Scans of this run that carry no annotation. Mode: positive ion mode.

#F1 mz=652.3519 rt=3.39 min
88.1130 8
478.3905 26
623.3021 100
623.4152 11
652.3535 49

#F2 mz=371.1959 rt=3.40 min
57.0716 15
57.0805 3
59.0625 100
71.0868 9
88.1153 7
101.0600 9
111.0463 25
121.1034 5
129.0531 62
147.0655 68
153.1015 4
241.1779 18
241.1974 6
259.1885 21
354.3372 5

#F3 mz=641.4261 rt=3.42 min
219.1737 35
353.1869 3
464.3725 3
492.4026 4
581.2653 11
637.3140 100
641.4310 17

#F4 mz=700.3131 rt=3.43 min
219.1744 42
301.1404 4
581.2553 6
637.3193 72
641.4304 32
659.2859 100

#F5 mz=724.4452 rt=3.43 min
88.1130 6
219.1738 7
637.3234 31
641.4261 11
659.2858 100
677.3042 5

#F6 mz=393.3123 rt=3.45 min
57.0726 4
71.0878 4
147.0660 9
149.0233 100
150.0269 84
151.0271 70
167.0340 14
168.0377 14
169.0378 10
241.1801 9
259.1916 20
280.1689 3
281.1664 7
371.2320 4
371.3153 79
388.3270 4
388.3516 3

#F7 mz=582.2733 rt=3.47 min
215.1402 5
223.0534 10
279.1124 8
371.3143 4
385.3323 18
393.2953 12
403.3430 10
425.3208 100
453.1191 7
509.1843 28
565.2488 88
582.2784 15

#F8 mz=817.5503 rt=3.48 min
215.1444 5
223.0530 7
279.1169 7
385.3284 6
425.3235 39
453.1244 8
509.1858 35
565.2473 100
582.2741 16
582.4873 7
817.5425 15

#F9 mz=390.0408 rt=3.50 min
135.1140 6
149.0240 73
157.0985 6
205.0881 4
223.2048 5
289.2005 4
301.1423 45
307.2124 8
324.2064 8
324.2400 7
383.2116 6
383.3336 100

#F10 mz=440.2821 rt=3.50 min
59.0524 3
115.0747 7
149.0227 27
157.1005 5
165.0900 7
203.1302 3
223.2037 3
289.2033 4
301.1405 41
324.2161 7
324.3343 5
355.2837 3
359.0500 3
383.1269 5
383.2153 4
383.2463 5
383.3309 100
390.2012 4
390.2634 4
390.2932 10
405.3578 3
411.3101 3
412.3570 5
423.3656 5
429.2362 52
429.2611 17
429.3199 17
440.2811 5

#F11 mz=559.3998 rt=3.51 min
59.0641 5
119.0867 11
133.0648 15
135.0827 3
235.1465 5
243.1071 9
263.1259 6
301.1371 7
307.1175 4
324.3533 3
383.3365 27
397.2109 12
411.1809 3
423.3497 5
429.2365 12
429.3731 4
440.2914 7
440.3420 5
449.3397 83
531.2740 100
531.3293 6
531.3923 3
559.3931 6

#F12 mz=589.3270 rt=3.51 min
59.0632 90
133.0610 3
261.1197 3
263.1284 6
301.1412 7
362.3055 5
383.3306 25
384.3208 3
397.1974 10
411.1942 7
429.2335 15
429.3365 3
440.3184 3
449.3440 84
531.2768 81
531.3559 3
531.4291 5
559.3435 9
559.3995 13
559.4483 9
559.4778 3
589.3265 100

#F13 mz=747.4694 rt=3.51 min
383.3330 9
397.1983 5
429.2281 6
440.2898 3
449.3333 23
449.3543 7
531.2761 45
531.4124 4
559.3649 6
559.4040 7
589.3277 100
589.4432 7
618.2977 4

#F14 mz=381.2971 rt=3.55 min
102.1284 10
103.1348 4
274.9734 3
293.2792 2
298.3175 2
310.3126 13
324.3210 19
332.2910 6
340.3518 3
341.0968 12
352.2413 2
358.3685 71
369.1815 2
369.2043 2
369.2566 3
369.2986 6
369.3833 31
381.2958 100

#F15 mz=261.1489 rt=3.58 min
55.0221 5
55.0569 9
56.9709 21
71.9569 6
98.9765 86
99.9759 48
116.9887 52
140.0060 100
141.0012 33
158.0083 9
159.0177 30
176.0344 27
177.0306 46
177.0475 99
177.0734 28
178.0081 60
178.0430 41
178.0655 18
195.0165 72
195.0380 10
195.0547 19

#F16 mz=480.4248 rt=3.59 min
88.1136 70
89.1156 18
133.0907 8
149.0229 41
167.0329 11
167.9924 43
195.1210 13
223.1536 9
239.1489 7
261.1121 17
261.1291 11
279.1581 8
297.0576 9
377.1302 7
391.2814 38
395.1425 15
419.2333 10
419.3174 12
419.3709 100
436.2608 9
436.2808 10
436.3045 10
436.3449 90
436.3957 59
436.4305 8
439.3068 7
462.2446 9
463.4063 61

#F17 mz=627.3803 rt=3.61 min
59.0628 38
167.9921 9
237.1240 6
239.1539 15
301.1462 16
391.3415 29
391.3595 8
413.2687 9
419.3682 16
436.3283 10
436.3477 15
436.3977 12
445.3591 7
462.2615 11
463.3959 14
476.2241 23
477.4131 14
480.2635 16
480.2816 7
480.3412 14
480.3860 13
480.4109 34
480.4451 11
494.2339 20
494.2551 14
494.3524 31
494.4387 100
627.3801 59

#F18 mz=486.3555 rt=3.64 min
88.1117 6
149.0208 3
298.3119 22
320.2912 3
365.3460 10
382.3024 15
383.3502 12
384.3159 4
393.2027 3
393.2961 22
393.3229 4
401.2009 5
401.3429 7
401.3684 4
419.3902 4
423.3087 4
423.3452 95
433.4108 3
469.3905 7
478.3204 4
478.3892 100
478.4434 4
486.3511 4

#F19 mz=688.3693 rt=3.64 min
149.0229 23
150.0233 7
167.0340 10
279.1667 6
298.3116 15
365.3445 6
382.2990 6
383.3527 9
391.2825 29
392.2900 18
393.2933 38
401.1838 4
401.3403 11
415.2406 5
423.3454 70
431.2207 11
431.2403 9
469.3997 6
478.3878 100
486.3043 6
486.3368 5
486.3627 10
486.4164 6
549.2826 5
551.2817 29
671.3292 16
671.3578 19
688.3667 50

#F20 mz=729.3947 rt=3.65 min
59.0627 11
149.0257 8
167.0327 3
263.1077 3
279.1567 5
298.3121 3
303.1790 6
382.3032 3
391.2803 11
391.3013 4
392.2897 9
393.2946 19
423.3427 23
431.2309 10
478.3932 35
486.3975 8
511.2428 3
511.2598 3
549.2698 9
551.2919 19
671.3234 5
671.3455 15
688.2953 3
688.3647 29
688.4554 6
688.5136 19
688.5696 9
729.3987 100

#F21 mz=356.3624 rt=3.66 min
59.0633 100
88.1170 3
156.0717 4
161.0954 3
179.1075 15
179.1144 3
235.1692 78
339.3210 24
356.3650 30

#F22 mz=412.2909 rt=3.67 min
59.0631 4
213.1834 4
235.1689 11
267.2699 28
285.2820 7
333.2711 3
339.2471 3
339.3307 4
341.3062 100
343.2800 9
357.3061 3
359.3125 57
374.3050 6
376.3075 4
376.3320 13
395.2687 5
395.3876 17
412.2969 5

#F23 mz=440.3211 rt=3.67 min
87.0434 3
88.1148 3
137.1365 6
151.1427 4
203.1216 7
231.1586 5
235.1683 10
249.2627 9
267.2680 32
285.2846 10
339.3306 9
340.2435 3
341.3050 100
343.2846 14
356.3525 5
357.2928 5
359.3159 86
374.2969 3
376.3326 7
376.3560 6
395.2618 6
395.3863 41
412.2784 4
412.2956 8
412.3672 7
412.3971 6
423.3740 4
423.3910 4

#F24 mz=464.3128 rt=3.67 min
74.0974 30
151.1524 3
181.0266 13
235.1712 8
267.2641 20
285.2757 5
321.3089 6
339.3162 4
341.3062 100
343.2849 15
356.3612 10
359.3176 56
376.2654 4
376.3274 14
376.3617 3
395.2598 7
395.2807 6
395.3854 27
412.2860 9
412.3397 7
412.3971 5
423.3752 6
440.2631 4
440.2821 8
440.3169 3
440.3288 15
447.2805 37

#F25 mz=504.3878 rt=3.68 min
133.0657 13
177.1105 14
177.1631 11
181.0274 20
267.2661 17
267.2790 18
283.1718 37
341.3050 100
356.2848 10
359.3186 54
376.3309 26
387.3681 9
395.2811 25
395.3903 50
412.2595 9
423.2431 9
440.2947 41
440.3224 9
440.4029 11
447.2825 90
464.2532 16
464.3104 32
464.3556 15
464.3812 52
468.3001 10
468.3271 18
468.3830 49
468.4178 20

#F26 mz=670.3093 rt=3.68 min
341.3075 6
359.3200 4
447.2854 6
541.1600 9
595.2927 5
597.2157 24
651.3573 47
653.2826 100
668.3700 4
668.3970 4
670.3088 21

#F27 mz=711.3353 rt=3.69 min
59.0623 13
541.1615 11
579.5353 29
597.2208 27
651.3591 28
653.2774 100
653.3545 3
670.3011 19
694.3844 24
694.5272 4
711.3361 32

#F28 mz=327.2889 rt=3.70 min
53.0423 3
59.0615 4
98.9866 6
149.0241 55
152.0596 5
153.0672 11
174.9971 8
183.0982 6
233.0345 3
250.9999 4
256.2684 19
277.1830 6
295.1872 9
309.2845 11
310.3105 5
312.1936 14
312.2223 11
312.2716 4
312.3271 100
312.3626 6

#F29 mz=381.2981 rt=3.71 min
59.0622 6
102.1280 28
103.1292 9
103.1365 4
149.0249 25
152.0647 12
161.1220 4
174.9939 4
183.0954 7
233.0274 3
250.9988 10
251.0450 13
256.2558 7
256.2735 7
295.2143 4
309.2771 6
310.2401 15
312.1649 5
312.2055 5
312.3246 100
312.3644 8
327.0139 11
327.0786 60
327.1384 10
327.2157 4
327.2479 4
327.2829 4
345.3128 5

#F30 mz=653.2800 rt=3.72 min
301.1409 4
391.2863 8
401.2171 4
408.3471 3
413.2669 100
457.2893 6
467.1314 4
490.3921 3
523.2022 12
544.3918 10
544.4297 3
579.2473 6
579.2695 6
579.2907 4
597.2093 4
635.3278 68
636.3341 18
653.2867 16

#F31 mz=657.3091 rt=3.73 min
163.1104 4
219.1694 3
301.1408 4
391.2794 5
391.2975 3
401.2262 7
413.2663 100
457.2826 6
467.1403 5
490.3687 4
523.1956 7
523.2214 8
524.1981 4
544.3984 11
579.2606 10
579.2850 6
597.2094 4
635.3272 63
636.3350 32
652.3494 11
652.3924 5
652.4500 4
653.2482 4
653.2881 17
653.3477 12
657.3124 48

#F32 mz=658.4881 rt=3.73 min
177.0901 15
266.1900 4
301.1429 5
335.1740 7
379.3340 4
401.2208 5
401.2390 4
413.2649 100
457.3257 5
467.1370 9
523.2081 6
524.2107 5
544.3005 3
579.2576 6
579.2891 7
580.2802 5
635.3229 61
636.3145 10
636.3392 21
641.3917 5
652.3617 13
652.4520 4
652.5092 11
653.2874 19
653.3311 4
653.3569 10
653.4023 6
653.4447 5

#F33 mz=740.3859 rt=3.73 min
88.1139 5
177.0904 15
266.1650 4
301.1412 7
391.2803 8
413.2667 82
459.2526 4
467.1310 5
522.2607 6
523.1945 5
523.2175 7
579.2507 14
625.5262 4
635.3285 65
636.3278 32
652.3398 11
652.3747 12
652.4646 6
652.5890 5
653.2913 20
653.3543 5
653.4165 12
653.4706 6
657.3079 100
657.5338 6
658.3098 53
658.3808 6
658.5046 63

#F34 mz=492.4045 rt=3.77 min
102.1279 24
363.1772 3
419.2357 4
449.3360 100
475.3039 7
492.4048 12

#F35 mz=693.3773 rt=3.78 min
301.1394 7
302.1451 8
303.1462 3
307.1068 5
358.3119 4
363.1717 14
413.2660 12
414.2708 21
415.2733 19
419.2310 9
449.3371 100
475.2993 18
492.2889 4
492.3387 9
492.4001 35

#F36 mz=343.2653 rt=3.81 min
163.0744 7
301.2889 14
302.1440 11
310.3097 38
319.2997 52
336.1291 4
336.3271 100
343.2691 4

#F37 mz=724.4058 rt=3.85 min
88.1133 3
219.1720 7
220.1779 4
251.0923 6
269.1026 7
371.2303 18
413.2706 11
539.3941 12
556.2726 8
556.3157 4
556.4400 100
724.4164 51

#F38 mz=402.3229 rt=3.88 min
97.0646 2
123.1138 2
129.0533 4
165.1616 2
174.9965 7
179.1104 3
195.1842 3
219.2090 3
220.1221 2
221.1198 4
229.1032 2
239.2390 18
251.0042 2
252.9953 5
294.1805 3
311.1452 4
311.1735 3
311.2138 3
311.2382 3
311.2963 64
312.3226 16
312.3391 6
329.1576 8
329.1958 22
329.2656 7
385.3031 19
385.3495 4
402.3236 100

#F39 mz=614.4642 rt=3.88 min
119.0871 3
133.0658 8
177.0882 33
221.1084 3
239.2335 4
311.2929 35
312.3269 20
329.0026 4
329.1664 5
329.1928 13
329.2323 5
329.2708 4
385.2978 16
385.3208 9
402.2277 11
402.3204 100
402.3535 9
402.3919 11
402.4098 4
464.3682 3
464.3909 14
464.4242 6
614.4592 61

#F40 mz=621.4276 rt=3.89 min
59.0631 30
177.0900 29
239.2357 8
283.2641 4
311.2911 14
311.3092 7
312.3195 4
329.1469 5
329.1970 7
336.1320 3
341.1982 4
385.3003 22
385.3450 3
402.3199 78
402.3813 3
439.3370 6
464.2524 3
464.3331 3
464.3708 14
464.3983 7
467.3530 4
561.3517 5
579.5101 4
614.3262 5
614.4046 6
614.4642 47
614.5302 5
621.4243 100

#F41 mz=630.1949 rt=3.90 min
223.0636 33
224.0659 5
225.0392 4
285.0111 18
297.0792 10
299.0657 22
355.0710 74
357.0703 16
359.0261 17
371.1032 100
372.1006 7
373.0970 32
389.1068 4
402.3217 16
429.0901 11
445.1225 26
447.1183 8
453.3686 4
595.1617 4
611.1701 6
614.4621 13
621.3073 4
621.4232 50
628.1944 46
628.3818 7
628.4583 12
628.5018 8
630.1925 18

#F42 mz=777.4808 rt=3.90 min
179.1061 22
219.1741 73
223.0645 32
285.0124 14
299.0629 26
355.0712 72
356.0725 18
357.0716 32
359.0344 14
371.1038 100
372.0975 16
373.0998 57
402.3249 17
429.0882 10
431.0909 11
445.1211 28
447.1123 22
524.2703 20
614.4626 23
621.4224 70
628.1714 10
628.2011 42
628.4771 12
630.1970 45
630.2293 16
630.4739 16
648.3281 48
777.4828 88

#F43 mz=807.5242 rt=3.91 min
179.1073 6
217.1575 5
219.1748 54
223.0600 3
299.0695 4
355.0725 12
357.0645 5
359.0324 5
371.0996 16
373.0982 8
402.3254 4
445.1212 6
524.2800 8
592.2586 8
593.1466 3
614.4628 4
621.4152 9
621.4459 4
628.1984 11
630.2034 13
630.3111 3
648.3342 21
650.3856 4
706.4367 5
777.4810 38
777.5312 7
777.5817 6
807.5269 100

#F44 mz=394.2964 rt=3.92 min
57.0725 5
59.0629 36
71.0881 6
72.0902 4
88.1129 4
114.1344 4
116.1483 5
127.0877 4
133.0858 13
149.0236 83
150.0252 93
150.0551 3
151.0280 96
151.0966 4
152.0321 39
167.0337 7
168.0364 13
169.0408 24
170.0429 16
195.1220 44
227.1984 4
281.1631 12
282.1724 9
359.2632 5
376.2312 4
377.3091 19
377.3423 7
394.3016 100

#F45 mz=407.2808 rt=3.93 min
59.0646 7
129.1021 15
133.0879 5
149.0243 36
150.0266 47
151.0282 57
152.0313 12
152.0486 4
167.0333 7
168.0380 14
169.0401 10
170.0430 4
195.1250 23
195.1431 4
281.1716 4
282.1677 4
301.1496 3
346.8784 6
348.3271 3
362.3046 4
363.2847 8
377.3311 31
394.1848 5
394.2272 6
394.2499 7
394.2965 100
394.3511 28
407.2748 51

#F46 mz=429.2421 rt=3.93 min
59.0635 10
150.0271 2
195.1221 5
276.9442 2
281.1690 2
324.1731 2
347.1269 2
376.3585 2
376.3701 2
377.3363 6
389.3494 2
394.2195 4
394.2793 6
394.3030 17
394.3458 7
394.3653 3
394.3857 6
407.1935 6
407.2157 3
407.2353 2
407.2769 57
407.3328 6
407.3736 16
407.4210 2
412.3329 3
412.3674 3
412.4031 2
429.2389 100

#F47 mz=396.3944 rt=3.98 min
59.0629 37
163.0747 37
301.1450 9
303.3019 8
312.3273 24
319.2625 3
321.3188 12
336.3278 9
338.2157 7
338.2351 3
338.3437 100
343.1555 10
360.2083 3
360.2424 3
360.3246 66
396.3945 8

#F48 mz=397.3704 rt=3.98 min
59.0631 25
60.0644 5
119.0246 5
137.1385 4
163.0767 16
173.0401 10
285.1584 3
301.1486 7
303.1858 5
303.3045 4
312.3305 27
321.3107 9
321.3196 3
336.3281 6
337.2699 4
338.1895 5
338.2219 8
338.3420 100
343.1502 6
360.3222 68
360.3740 4
379.3096 5

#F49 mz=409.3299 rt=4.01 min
149.0223 100
150.0272 43
167.0331 11
168.0378 7
280.1631 5
324.3286 5
336.3268 4
352.2349 4
353.2834 6
353.3351 8
369.2442 7
369.2897 9
369.3388 16
369.3834 7
392.2906 30
409.3274 82

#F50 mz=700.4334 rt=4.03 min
149.0229 1
264.0953 2
280.1628 1
353.2577 1
369.2162 1
369.3374 2
385.2980 3
392.2897 8
392.3548 1
403.2973 1
409.1299 1
409.2551 1
409.3297 16
482.2464 2
482.2688 3
495.4132 2
511.3890 1
537.2466 1
537.3749 23
537.4309 3
537.4605 4
580.5449 1
659.2839 4
665.4858 2
665.5132 2
683.4205 2
683.5212 2
700.4339 100

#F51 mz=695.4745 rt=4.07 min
59.0635 9
203.1288 9
219.1738 27
259.1557 23
303.2815 13
313.2756 40
326.3413 55
350.3440 40
405.3688 9
423.2671 7
423.3849 10
440.3030 35
440.3476 7
440.4162 6
440.4844 7
489.1920 5
497.3857 100
515.3847 7
515.4264 7
532.2802 10
532.3201 6
532.3524 13
532.3721 10
532.3973 10
532.4223 29
532.4669 8
580.5400 90
678.4586 6

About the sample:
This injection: run type: pooled QC
Dataset: Metabolomics Workbench ST000682 - GNPS - Retinal tissue knockout to study efflux of cholesterol (AGCA1/G1 double KO - TY and LysM cre) - part II
MassIVE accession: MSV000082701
